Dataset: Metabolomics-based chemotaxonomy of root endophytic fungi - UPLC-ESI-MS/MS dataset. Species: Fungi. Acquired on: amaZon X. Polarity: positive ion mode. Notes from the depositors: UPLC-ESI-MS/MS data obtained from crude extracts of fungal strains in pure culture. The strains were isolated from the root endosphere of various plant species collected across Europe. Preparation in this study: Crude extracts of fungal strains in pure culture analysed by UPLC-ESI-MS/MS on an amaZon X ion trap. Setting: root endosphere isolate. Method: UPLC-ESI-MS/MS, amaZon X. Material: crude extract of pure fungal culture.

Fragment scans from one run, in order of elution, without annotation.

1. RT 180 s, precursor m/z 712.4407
> 40 %: 384.7465 384.9349 385.8045 559.8571 560.8666
10–40 %: 280.9284 309.7719 334.8994 388.8659 425.8971 455.8657 502.8750 520.4280 520.8054 534.8483 536.8667 540.9042 541.9738 545.8764 548.1522 549.0868 552.1798 554.4415 554.6067 556.9288 558.2838 561.0395 563.7417 574.4904 578.1799 580.8239 586.1160 616.8659 646.6781 666.0533 692.9919

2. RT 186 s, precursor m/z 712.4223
> 40 %: 309.9901 431.9272 487.6790 566.9277 639.3966 649.3653 694.9284
10–40 %: 261.8012 541.0206 569.1475 652.0204 660.2083
≤ 10 %: 631.0417 696.1063

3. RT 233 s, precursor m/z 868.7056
> 40 %: 415.1620 636.0225 722.3579 722.5255 723.3311 724.3297
10–40 %: 389.8680 414.1237 448.9296 452.0526 490.8339 505.3654 603.3035 610.9791 631.9288 633.1177 641.1785 645.2724 679.1729 679.5261 679.8357 690.8662 705.0858 706.8674 711.5547 724.4952 732.3998 785.9904 804.3240 849.0222 849.2158 849.8661 851.1474 852.1785
≤ 10 %: 292.8658 538.6471

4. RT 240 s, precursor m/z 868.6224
> 40 %: 722.3837 866.5568
10–40 %: 414.1516 552.1785 556.9907 599.8722 603.1470 612.0549 638.0551 640.8974 658.5798 681.1157 720.4193 721.5058 723.2867 733.1215 772.3971 806.2721 822.0533 823.2098 838.0845 849.1475 851.1467 866.3717
≤ 10 %: 374.7719 397.1157 449.0529 508.8653 520.8961 555.5219 558.0526 623.1475 662.0215 680.0219 725.4901 805.7523

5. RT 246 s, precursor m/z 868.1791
> 40 %: 866.5038
10–40 %: 720.3835 721.4293 722.3985 850.5137 851.5027
≤ 10 %: 412.1488 413.0176 413.1729 414.0902 414.2684 706.3606 720.5709 723.3594 724.3648 783.7724 848.4214 849.4265 850.7747 852.4657

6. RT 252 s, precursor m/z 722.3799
> 40 %: 704.4144 705.3885
10–40 %: 576.2263
≤ 10 %: 335.8965 339.9278 360.1151 371.8342 414.0913 415.1158 435.8653 440.8343 453.8344 481.7319 485.8957 520.8358 540.6783 558.4037 559.3036 566.8651 572.8972 574.3035 575.3970 581.0563 622.1777 636.0192 638.8997 658.0229 676.9912 686.3342 702.9908 706.2932 720.2477 720.4033

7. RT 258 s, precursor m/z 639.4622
> 40 %: 485.9413 621.0991
10–40 %: 270.0103 298.9227 300.8918 350.8650 351.7937 352.8657 438.9280 486.9301 590.0853 619.9036 620.6658
≤ 10 %: 188.9279 256.8031 270.9280 299.8879 349.1498 361.7743 368.7763 384.7722 387.0219 440.9594 444.8669 458.1783 475.9595 487.0468 487.8969 503.7171 506.1475 508.9277 555.8656 585.3524 595.1473 622.0764 622.9491

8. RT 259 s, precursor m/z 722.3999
> 40 %: 509.8971 540.8969 574.9634 636.3036 672.9615 704.3468 705.3600 706.3344 720.4548
10–40 %: 238.8969 288.7720 356.0220 369.8658 373.8343 400.0531 413.6779 414.0210 443.0847 514.8352 515.0920 541.9089 552.9902 554.8967 575.2169 575.5265 576.2095 577.2765 611.0291 616.9739 625.0543 643.0533 654.8969 676.0223 679.3344 704.0282 704.8708

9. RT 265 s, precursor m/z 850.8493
> 40 %: 704.4301 705.3647
10–40 %: 396.1541 397.1741 706.3611
≤ 10 %: 364.1512 365.0921 378.1552 379.2075 380.1070 398.0919 558.2877 559.2803 704.7162 705.8657 707.3803 729.0851

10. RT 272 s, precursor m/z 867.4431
> 40 %: 720.4084 721.4117 722.4166 850.4852 851.4799
10–40 %: 412.1298 413.0786 414.1089 723.4365
≤ 10 %: 380.1419 381.1000 382.1324 394.1003 394.4035 395.2077 396.1512 412.3666 413.2546 415.1041 441.9794 576.1107 576.3351 714.5384 724.4896 849.5420 850.7112 851.6799

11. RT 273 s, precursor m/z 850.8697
> 40 %: 704.4640 705.2779 705.4587
10–40 %: 329.8969 365.9289 378.0565 396.2725 397.0879 398.2036 430.0234 430.9540 442.0355 447.0160 456.0842 457.0223 462.8681 488.8968 559.2667 560.3606 594.9601 596.9893 669.3397 706.2499 707.4946 715.9912 735.1781 738.1810 767.1465 785.0283 789.1157 796.8659 801.2109 802.7112 803.8658 823.2850 833.2415

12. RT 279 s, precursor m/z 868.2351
> 40 %: 722.3950 723.4008 866.4848
10–40 %: 414.1014 724.4212 850.4759
≤ 10 %: 261.0845 378.0876 396.1836 398.1451 412.0164 413.0431 415.0968 416.1403 567.7732 576.2966 578.2188 611.8677 720.5554 721.4402 722.7438 816.2098 831.1944 849.2625 849.5652 851.5198 852.4468
